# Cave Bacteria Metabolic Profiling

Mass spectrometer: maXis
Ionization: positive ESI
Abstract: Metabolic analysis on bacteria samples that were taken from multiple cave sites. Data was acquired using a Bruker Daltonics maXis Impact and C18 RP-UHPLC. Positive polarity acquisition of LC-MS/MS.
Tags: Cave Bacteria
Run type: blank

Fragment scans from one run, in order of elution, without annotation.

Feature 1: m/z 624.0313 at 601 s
#m/e;Int.
188.0079;12
247.9291;13
269.9342;17
274.9327;13
287.9445;14
290.9284;13
333.9456;15
351.9573;18
393.9678;47
413.9728;27
415.9746;41
455.9879;34
457.9899;18
475.9960;43
477.9908;46
478.9853;14
540.0047;174
541.0082;29
558.0184;44
602.0235;13
622.0295;999
624.0372;28

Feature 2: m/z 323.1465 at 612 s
#m/e;Int.
130.0897;103
151.1532;87
153.9897;86
162.0950;90
172.0919;149
189.0435;93
191.0109;92
208.1235;85
219.1299;85
227.9889;345
233.1265;93
234.1200;121
245.9954;182
247.0064;87
249.0190;104
251.1258;261
252.1384;131
260.0079;414
278.0204;342
290.0198;230
308.0324;558
323.1441;999

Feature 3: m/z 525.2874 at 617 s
#m/e;Int.
109.0955;59
111.1145;57
158.9720;67
171.1154;67
183.0704;76
184.8876;66
203.0634;57
207.8960;55
234.0744;64
245.1072;57
249.1096;62
254.1023;78
255.0527;58
268.8665;71
273.1449;65
287.1661;102
293.8643;62
295.1776;70
301.1403;187
346.1159;61
450.2851;77
525.2865;999

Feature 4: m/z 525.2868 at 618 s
#m/e;Int.
109.0996;56
164.9146;67
164.9333;71
165.0720;57
172.0983;53
240.0818;54
243.9476;55
245.0977;65
249.1037;71
259.1130;57
269.8712;62
291.2088;63
311.2330;56
315.1272;69
317.1488;54
336.1773;55
389.1188;60
406.8837;54
439.8473;65
507.3218;53
523.2791;100
525.2887;999

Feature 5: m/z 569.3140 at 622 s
#m/e;Int.
130.0850;99
203.0093;93
246.0819;99
250.1115;119
263.1634;136
282.2120;101
292.1524;106
294.9007;130
303.1501;99
325.1671;99
329.1653;106
400.1989;97
416.1456;95
437.2078;95
438.1685;97
447.0172;105
509.1722;95
511.2600;117
529.1358;97
564.2118;121
567.2863;103
569.3148;999

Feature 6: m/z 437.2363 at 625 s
#m/e;Int.
107.0496;95
130.0818;85
133.0239;77
144.1846;97
155.0613;75
162.9996;80
164.9188;69
172.0944;85
184.9821;93
211.0894;74
212.0117;102
212.0580;73
212.0957;70
213.1652;75
215.0646;77
237.1253;74
240.0884;74
253.1377;88
260.8405;84
307.1924;80
322.0529;78
437.2334;999

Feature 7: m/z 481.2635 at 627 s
#m/e;Int.
97.1012;72
127.0155;71
153.0038;63
153.1465;63
156.9832;72
158.0807;86
171.1179;63
172.0982;209
183.1510;97
184.0533;64
213.1090;67
243.1349;63
254.0962;165
265.0793;62
265.1797;75
307.1158;77
316.9684;62
347.8487;68
380.2068;71
412.9649;72
479.2218;110
481.2620;999

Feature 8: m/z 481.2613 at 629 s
#m/e;Int.
128.9507;59
146.1030;55
154.9723;58
184.8894;56
198.0666;62
203.0153;56
236.9326;64
258.1190;64
271.1463;56
276.9080;55
279.1486;63
282.8305;55
286.1565;56
287.1493;62
289.0285;61
294.2119;69
296.1313;55
343.1343;68
389.2680;67
465.7311;61
479.4384;58
481.2629;999

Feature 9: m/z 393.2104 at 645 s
#m/e;Int.
119.0828;117
135.0953;99
138.1389;104
149.0194;147
166.1623;93
170.1001;104
184.0614;95
194.0807;120
207.0198;138
221.1324;90
248.8966;102
254.1075;108
262.2615;101
309.1500;102
318.1586;95
319.3723;106
347.2002;93
355.2168;93
376.3638;110
391.2834;169
391.3650;97
393.2090;999

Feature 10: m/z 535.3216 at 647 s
#m/e;Int.
147.9975;74
148.9785;66
161.8495;68
165.8723;64
170.0603;87
197.0523;76
199.0581;108
201.0712;67
223.2123;64
228.0973;69
249.1098;74
254.1085;67
271.1494;87
300.0504;77
326.8004;69
365.7043;73
409.1900;64
481.2629;84
489.3378;69
532.0254;69
532.3739;78
535.3242;999

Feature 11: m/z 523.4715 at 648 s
#m/e;Int.
79.9608;394
109.1036;436
111.1208;492
123.1177;422
147.0077;584
172.0981;464
177.1428;394
178.9917;380
184.8957;394
184.9875;506
193.0105;387
225.2124;401
249.1114;767
254.1084;577
293.0605;464
306.7118;429
338.8871;373
341.1633;492
348.9246;626
388.1704;436
438.7849;549
523.4734;999

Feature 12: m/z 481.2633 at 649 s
#m/e;Int.
121.1000;86
172.0950;174
173.0188;77
177.0530;80
187.0317;67
193.1404;75
217.0808;77
223.2064;79
234.9906;68
247.1623;79
307.2133;77
318.9498;84
335.1759;68
335.3033;70
343.2267;79
344.2280;70
345.1956;75
352.9763;82
405.3696;93
479.2375;94
479.3254;80
481.2607;999

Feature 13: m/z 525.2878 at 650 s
#m/e;Int.
109.0996;77
123.1187;64
143.0199;65
167.1858;64
186.9094;63
205.0681;63
213.1014;76
223.1470;77
231.2162;71
240.0836;132
249.1099;69
271.1266;78
281.1481;68
304.0891;70
304.1585;71
334.0741;69
343.2189;69
388.3429;73
465.3922;69
522.5925;84
523.4690;140
525.2872;999

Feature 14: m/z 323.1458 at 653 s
#m/e;Int.
96.0172;98
123.1209;110
125.1384;101
149.0214;130
166.0952;98
186.0080;104
201.0136;171
215.0373;148
215.9816;116
227.9840;103
248.0140;188
251.1389;104
260.0108;624
261.0065;109
278.0224;999
279.0216;129
290.0200;336
290.0771;100
306.9730;97
308.0332;841
321.2748;136
323.1472;158

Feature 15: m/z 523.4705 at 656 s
#m/e;Int.
92.9432;722
94.1178;650
95.0884;831
119.0894;867
123.1165;686
128.1156;747
133.0847;698
155.0738;831
158.9691;891
164.9240;747
182.9679;722
243.0978;771
284.9874;698
323.1169;674
324.8092;698
376.2173;650
407.3170;638
416.2191;674
457.3185;638
457.8202;638
475.4548;734
523.4742;999

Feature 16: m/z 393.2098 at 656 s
#m/e;Int.
111.1145;125
126.9663;116
128.0684;114
134.0948;139
137.0617;140
137.1339;108
147.1194;108
149.0206;158
163.1063;123
179.1088;112
184.8930;122
184.9984;114
185.8836;108
219.1797;120
221.1531;139
252.1625;129
273.7021;137
308.9052;142
323.2562;142
345.2806;108
377.2629;122
393.2082;999

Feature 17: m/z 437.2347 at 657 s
#m/e;Int.
135.1138;74
139.1079;72
144.0773;84
151.1164;72
158.1709;74
184.8173;84
184.8882;257
255.2081;83
277.8381;81
315.1962;83
344.2176;79
345.3064;70
348.3604;68
352.1700;74
370.0430;70
370.2687;71
391.2588;79
401.3095;72
434.3864;80
435.2401;67
435.2886;84
437.2365;999

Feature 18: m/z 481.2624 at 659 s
#m/e;Int.
97.1090;57
102.0619;55
111.0809;80
132.1198;56
133.0972;55
135.1184;69
144.0677;66
148.9761;82
150.0991;62
152.0708;58
160.0061;60
184.8879;129
190.8981;57
251.0473;59
259.0233;62
283.1413;56
283.2349;62
338.1555;62
411.2794;61
450.7404;58
462.4335;64
481.2600;999

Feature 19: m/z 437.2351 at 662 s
#m/e;Int.
97.0660;54
125.0918;59
156.0805;53
162.9913;58
164.9368;67
172.0997;56
179.1993;56
183.1780;51
184.8897;87
185.8918;91
187.0210;57
202.1128;82
216.1242;52
230.9887;57
232.9748;55
240.0867;62
289.1537;55
347.2263;52
353.1370;60
402.3977;66
435.2821;52
437.2360;999

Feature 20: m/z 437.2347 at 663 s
#m/e;Int.
105.0354;68
141.9592;55
158.9644;69
175.0327;63
178.9944;61
179.1407;79
184.8882;170
185.8999;61
186.1167;58
213.0115;75
214.2463;59
250.1935;55
253.1357;67
267.8895;75
297.0042;55
300.8982;64
347.2559;63
352.2298;72
392.2386;59
405.3696;62
435.2367;58
437.2374;999

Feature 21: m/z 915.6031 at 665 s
#m/e;Int.
97.0288;35
184.8876;29
187.0535;36
255.1291;35
319.1842;28
327.2894;28
354.0901;37
378.8721;33
401.2340;28
448.8310;30
505.2155;32
539.0269;30
540.0473;37
586.8679;29
701.9647;37
753.5389;58
796.8968;33
812.7485;28
896.0854;29
905.0571;29
913.4186;32
915.6027;999

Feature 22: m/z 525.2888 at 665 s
#m/e;Int.
95.0845;71
109.0987;76
123.1121;74
138.0946;80
158.9619;64
184.8873;188
190.9037;74
243.0575;70
252.8782;192
263.7606;66
293.8029;71
318.1410;69
320.8619;83
321.8675;66
355.2618;65
457.3143;64
481.3591;68
503.9206;67
517.1520;71
522.5951;134
523.6107;126
525.2866;999

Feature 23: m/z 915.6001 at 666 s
#m/e;Int.
158.9620;18
182.8956;21
217.0779;18
219.0034;22
226.9583;40
240.0824;22
240.7882;21
243.2312;21
251.2417;19
301.2101;21
332.1333;19
409.2531;21
525.2753;20
608.3112;24
646.7537;19
753.5562;20
755.5721;22
815.2384;19
860.6281;19
887.9210;25
907.0618;21
915.6002;999

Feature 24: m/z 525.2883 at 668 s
#m/e;Int.
130.0851;52
173.1025;65
184.8875;186
249.2198;61
252.8741;123
273.0547;58
298.9016;56
300.2537;52
320.8581;51
327.2823;53
331.2532;54
333.2754;52
373.6540;52
403.8063;61
439.8475;58
453.3780;60
461.4341;54
480.5265;65
481.2022;56
522.5918;101
522.7044;54
525.2896;999

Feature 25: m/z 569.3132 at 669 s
#m/e;Int.
69.9169;69
128.9495;80
163.0581;82
184.8884;73
185.8890;82
189.0462;79
199.0246;64
226.9500;101
265.2639;91
275.9628;80
284.2966;77
284.8097;91
291.2226;79
334.1614;77
347.0226;82
360.0511;73
373.3543;80
437.2375;68
439.1932;89
507.4654;71
567.2980;129
569.3129;999

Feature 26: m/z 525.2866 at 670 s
#m/e;Int.
48.0535;65
135.1185;65
139.1454;67
151.1507;78
163.1470;72
172.0945;114
173.0659;80
184.8859;107
185.0904;74
185.8863;96
211.0780;65
249.1167;74
315.1874;73
324.8057;73
357.8292;69
381.3357;72
431.4212;83
435.2281;68
461.4341;68
523.1135;69
523.4825;86
525.2886;999

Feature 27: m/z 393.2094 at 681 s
#m/e;Int.
121.0977;96
130.9980;87
149.0212;126
161.0238;83
163.1189;98
167.0443;83
173.0089;87
173.1390;181
174.9879;94
184.0586;99
188.9886;106
199.0305;112
200.8542;128
242.0852;112
244.9670;103
313.1726;89
332.1909;90
335.8311;85
359.3232;96
391.1836;89
391.2403;103
393.2076;999

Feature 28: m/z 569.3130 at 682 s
#m/e;Int.
128.9539;77
137.1291;108
150.9527;105
158.9638;92
172.0917;92
184.8889;119
190.1052;111
201.0035;89
213.0085;86
226.8800;92
227.0477;79
246.9247;92
252.8730;92
259.8622;79
269.1335;126
271.0544;110
298.9288;90
337.0950;82
376.1014;103
422.8390;98
567.2872;147
569.3121;999

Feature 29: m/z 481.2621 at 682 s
#m/e;Int.
98.0358;63
130.0873;75
135.0052;68
147.1137;61
172.0968;95
175.0037;51
184.8882;105
186.1092;53
190.1079;55
195.1177;49
249.1396;49
255.9326;51
277.0037;52
289.1736;60
297.3260;77
312.8095;53
351.9983;60
368.7974;63
423.1660;53
478.3629;52
478.4673;67
481.2618;999

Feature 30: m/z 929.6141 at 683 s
#m/e;Int.
109.0289;77
184.8941;94
192.0148;80
200.9500;73
205.0395;90
234.1046;71
285.8167;94
301.2049;83
305.1992;70
326.9009;73
338.7809;91
472.2007;82
524.8239;83
524.8558;79
527.2083;74
530.8568;132
640.7765;71
725.1677;100
767.5875;83
871.8777;96
884.8325;87
929.6151;999

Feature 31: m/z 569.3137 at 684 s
#m/e;Int.
147.0126;88
158.0785;102
158.9619;190
177.0107;104
181.1337;104
184.8892;90
226.9568;208
229.9927;86
260.0034;86
269.0620;149
295.8576;93
312.3283;107
318.0700;107
319.0031;100
344.7932;104
344.8634;100
407.7504;93
414.7969;102
429.2975;90
443.2204;118
446.8497;102
569.3145;999

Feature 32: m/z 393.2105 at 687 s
#m/e;Int.
118.0676;99
126.0986;109
149.0251;104
153.0185;99
159.0847;113
167.0726;90
174.9905;111
185.0416;99
210.9998;127
249.1223;99
259.1353;86
264.1803;115
267.0893;109
280.9680;102
306.2176;88
331.1448;134
349.1845;113
352.1773;90
365.1722;129
389.8288;104
391.2901;118
393.2095;999

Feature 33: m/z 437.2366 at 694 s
#m/e;Int.
123.0855;76
131.0868;78
158.9593;63
172.0370;74
174.9895;86
186.8903;78
189.0952;81
191.0629;74
191.1838;77
198.9981;63
200.0774;65
206.9882;60
230.9129;77
233.0413;64
262.8927;63
322.8630;72
358.0056;78
362.7679;71
376.7378;103
429.0789;77
434.0880;65
437.2346;999

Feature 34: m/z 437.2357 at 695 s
#m/e;Int.
109.0933;92
130.0851;107
140.0872;88
141.9781;79
150.9014;85
170.0586;95
172.0918;84
173.9272;93
187.0235;79
201.0148;110
212.0898;84
224.1844;96
226.9669;78
237.1008;73
239.1437;117
249.0596;88
297.1171;88
305.8803;79
326.8435;96
337.9217;76
421.7525;116
437.2340;999

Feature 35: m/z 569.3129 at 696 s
#m/e;Int.
134.0668;98
146.0308;87
148.1693;90
158.9584;82
164.9137;97
172.1074;87
176.9974;75
182.9062;93
184.8902;78
216.9167;97
240.8837;75
259.0586;75
287.1584;98
298.0738;87
325.1136;75
327.8469;75
337.1073;138
340.2790;78
343.2151;77
462.9766;87
543.1233;88
569.3129;999

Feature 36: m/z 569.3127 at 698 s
#m/e;Int.
158.9618;77
180.1423;124
184.9875;92
212.0985;93
218.9297;75
227.9502;95
248.0536;88
299.2520;87
316.9753;84
325.1136;92
337.1036;84
338.8102;82
378.2131;82
389.0638;75
403.7261;87
418.8468;77
455.2037;77
489.1222;75
502.6938;100
563.0748;82
567.2933;77
569.3126;999

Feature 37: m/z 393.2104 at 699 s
#m/e;Int.
113.9591;96
134.9728;91
141.0960;115
145.0907;93
146.0740;128
184.9832;109
195.0122;118
209.0007;98
213.0491;93
220.1549;99
226.8681;107
226.9369;107
228.9086;96
231.9411;113
244.9328;102
262.9572;98
277.0950;95
303.1832;98
311.0752;93
313.0697;99
314.2173;93
393.2084;999

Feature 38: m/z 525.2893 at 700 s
#m/e;Int.
96.0872;58
143.9651;60
174.9406;59
199.0048;57
204.9969;76
240.9608;62
254.0978;59
280.8514;54
295.1057;56
297.2438;58
301.1325;55
301.7917;66
312.1349;57
340.7778;59
345.9863;63
350.6607;56
355.8651;75
440.1557;60
457.2162;62
478.8631;61
518.5811;67
525.2899;999

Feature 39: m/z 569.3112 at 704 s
#m/e;Int.
158.0809;95
173.0187;125
190.8762;111
197.1556;108
225.0454;98
230.8828;101
242.1502;103
254.0947;105
280.0458;105
294.9726;98
308.8530;98
321.9315;98
335.8129;97
345.1623;97
353.2675;113
371.1068;101
375.2963;122
382.7847;103
495.2433;100
507.2636;113
552.8110;106
569.3131;999

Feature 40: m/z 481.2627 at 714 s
#m/e;Int.
158.0793;90
172.0965;266
174.8985;133
212.9852;97
245.8638;108
253.0627;151
254.8842;127
271.0732;127
290.8662;90
315.0720;99
315.8120;93
326.8182;99
342.9572;96
350.8095;100
360.7602;102
363.7567;109
365.3735;114
366.3963;106
367.7902;97
392.2421;94
396.9686;103
481.2617;999

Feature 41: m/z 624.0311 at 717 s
#m/e;Int.
122.9863;12
212.9114;12
247.9289;13
248.9140;14
274.9352;22
289.9405;12
331.9531;33
351.9574;22
391.9749;14
393.9710;36
413.9756;25
415.9675;40
455.9844;47
457.9852;12
475.9923;34
477.9879;81
540.0034;177
541.0056;20
558.0190;39
559.0159;15
622.0291;999
624.0325;29

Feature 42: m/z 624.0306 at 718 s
#m/e;Int.
125.9909;14
289.9421;22
331.9569;20
349.9664;14
351.9616;22
353.9549;14
373.9574;20
393.9701;58
395.9701;13
413.9818;16
415.9708;24
455.9850;25
457.9874;21
475.9905;39
477.9893;69
478.9778;15
540.0065;159
541.0028;31
558.0182;37
559.0107;16
622.0288;999
624.0332;21

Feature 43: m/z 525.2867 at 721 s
#m/e;Int.
134.0299;109
140.9221;83
158.9276;98
189.8805;84
202.9443;103
226.1201;94
230.8880;233
232.9260;140
243.9146;107
250.9385;111
313.2029;130
352.8416;84
355.8725;99
361.7917;95
366.8759;100
378.0352;102
388.0920;98
396.0069;106
406.8996;92
449.9389;88
459.1338;133
525.2870;999

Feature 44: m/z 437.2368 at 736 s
#m/e;Int.
118.0655;79
124.1087;81
156.1201;73
201.1586;96
206.9300;75
211.1471;76
260.8822;100
261.8431;79
265.0987;81
268.8760;78
329.3747;89
341.7877;73
350.2030;83
354.7672;73
357.8853;83
362.8702;82
362.9042;79
365.8943;90
366.8287;79
394.2921;91
413.6962;78
437.2347;999

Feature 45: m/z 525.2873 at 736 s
#m/e;Int.
85.9508;120
130.0828;94
158.9242;101
172.1152;123
185.9621;113
238.8702;96
264.0349;101
299.1455;93
317.1523;92
362.2986;97
386.3123;113
391.8251;92
402.7443;93
422.4263;106
455.7722;92
459.1437;154
461.1435;108
462.9637;92
473.2812;96
500.0056;104
501.0329;101
525.2868;999

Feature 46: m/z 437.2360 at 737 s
#m/e;Int.
132.1198;144
213.8856;104
220.9698;110
223.0876;109
238.8917;112
250.9522;106
266.1256;125
269.0945;110
307.9105;133
309.8844;115
313.2007;265
317.8466;114
323.2311;107
327.8471;118
331.2192;110
341.8459;115
355.2130;104
355.7939;155
374.1996;104
379.1338;118
394.0396;109
437.2354;999

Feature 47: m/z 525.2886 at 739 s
#m/e;Int.
211.1501;89
222.0141;89
232.0774;91
250.9338;96
297.3639;93
316.3529;87
319.0953;91
332.1331;89
345.1882;95
353.3647;87
366.7581;85
385.1218;85
390.8382;85
410.8146;89
416.9696;107
419.4167;87
423.3053;86
440.1934;94
446.5092;85
493.2062;86
495.3407;86
525.2903;999

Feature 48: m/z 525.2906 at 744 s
#m/e;Int.
130.0442;129
136.0975;124
168.1199;118
185.9457;120
186.9011;128
248.8972;139
253.1638;175
255.1761;124
260.2018;160
301.1702;129
357.9077;129
372.2945;122
386.0152;142
407.8703;139
428.0088;124
441.1193;175
446.2106;124
467.3363;146
469.0008;160
492.7555;122
523.2900;177
525.2878;999

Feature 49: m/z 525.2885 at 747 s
#m/e;Int.
61.9312;111
93.0868;107
171.1152;106
183.9615;107
188.0000;119
203.1283;142
223.1260;107
234.9355;111
267.0732;106
292.7201;109
295.8231;107
301.9159;121
326.1357;109
331.9916;107
338.8575;107
386.7733;129
400.9350;127
410.8626;121
437.1497;112
456.2941;114
488.3090;111
525.2854;999

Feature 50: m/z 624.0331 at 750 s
#m/e;Int.
125.9918;13
269.9346;14
274.9349;13
287.9457;15
289.9413;22
290.9231;12
331.9506;25
351.9575;19
371.9662;17
393.9715;31
411.9794;12
413.9749;30
415.9720;22
455.9872;48
475.9954;45
477.9878;64
478.9884;12
540.0072;170
541.0039;17
558.0142;52
622.0293;999
624.0318;21

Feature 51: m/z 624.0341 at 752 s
#m/e;Int.
269.9368;14
289.9464;30
329.9625;12
331.9521;19
333.9484;14
349.9668;14
351.9589;16
393.9695;30
413.9741;31
415.9698;23
455.9885;36
457.9838;20
475.9933;35
477.9884;70
478.9908;13
540.0046;154
540.0739;11
541.0070;25
558.0169;46
602.0215;15
622.0290;999
624.0330;48

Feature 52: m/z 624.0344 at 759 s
#m/e;Int.
125.9896;12
206.9658;15
274.9321;15
291.9388;11
329.9538;14
331.9536;27
354.9413;12
373.9673;18
393.9695;26
411.9843;13
413.9772;25
415.9715;27
455.9876;42
457.9811;16
475.9960;30
477.9901;50
478.9865;14
540.0063;136
541.0050;18
558.0171;58
622.0288;999
624.0337;25

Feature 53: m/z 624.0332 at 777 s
#m/e;Int.
125.9911;16
245.9365;14
289.9406;14
329.9602;12
331.9517;30
333.9476;19
351.9568;22
353.9505;17
373.9648;13
393.9718;33
413.9767;28
415.9713;22
455.9838;31
475.9982;35
477.9881;52
478.9950;12
540.0043;148
541.0079;35
558.0181;42
559.0173;12
622.0287;999
624.0349;52

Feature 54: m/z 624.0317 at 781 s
#m/e;Int.
245.9386;13
289.9432;11
291.9353;11
331.9532;22
349.9636;14
351.9583;13
391.9749;13
393.9695;29
413.9789;15
415.9719;27
455.9872;36
457.9825;12
475.9938;35
477.9872;44
540.0059;135
541.0137;27
558.0159;54
602.0212;10
622.0293;999
624.0322;39

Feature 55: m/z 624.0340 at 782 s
#m/e;Int.
269.9362;13
287.9512;12
289.9431;15
309.9498;14
331.9524;31
333.9489;14
351.9593;18
353.9548;14
373.9603;13
391.9730;12
393.9715;39
395.9626;12
413.9792;19
415.9709;48
455.9858;36
475.9931;51
477.9886;67
540.0049;158
541.0134;16
558.0163;45
622.0287;999
624.0333;32

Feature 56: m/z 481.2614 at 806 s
#m/e;Int.
144.0653;30
155.8916;32
172.0953;64
179.0051;38
187.0534;30
228.1213;54
232.1228;30
252.1371;32
254.0962;93
295.2037;40
297.6792;40
302.7420;37
323.2359;30
327.2209;32
333.9577;31
342.1332;30
352.2892;33
358.6792;33
368.4234;34
382.8935;33
420.8670;30
481.2609;999

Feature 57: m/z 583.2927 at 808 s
#m/e;Int.
102.0519;90
102.0680;90
194.9873;97
235.1216;93
316.9542;89
355.0219;93
370.0583;99
392.0337;92
393.1208;100
393.8423;99
395.0264;101
404.3576;123
406.3065;94
410.3595;114
433.8770;90
443.8292;107
453.0816;93
493.4578;89
525.2940;89
526.2778;129
535.0145;90
583.2928;999

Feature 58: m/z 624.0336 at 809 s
#m/e;Int.
247.9299;11
267.9455;11
269.9359;19
287.9488;19
290.9262;11
331.9559;33
351.9599;15
393.9703;37
395.9652;12
413.9752;22
415.9734;33
455.9858;43
457.9826;19
475.9913;43
477.9865;49
478.9879;16
540.0066;129
541.0069;24
558.0148;56
622.0297;999
622.1589;11
624.0341;31

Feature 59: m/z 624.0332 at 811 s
#m/e;Int.
245.9404;11
274.9300;11
288.9291;15
290.9258;11
329.9592;14
331.9519;17
351.9575;16
353.9529;15
393.9702;26
394.9743;13
395.9592;11
413.9751;16
415.9703;18
455.9851;28
475.9928;30
477.9877;39
478.9949;12
540.0046;131
541.0063;25
558.0172;63
622.0295;999
624.0320;28

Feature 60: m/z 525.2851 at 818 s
#m/e;Int.
164.1157;88
174.9117;80
175.1168;80
182.1221;76
195.1178;101
215.1433;79
230.1193;83
231.1577;79
241.1059;89
266.1535;78
303.0466;80
306.9904;75
329.0069;82
340.7853;90
362.8627;89
365.1913;75
370.0392;99
416.9574;84
457.7053;78
479.0895;79
511.2516;75
525.2864;999
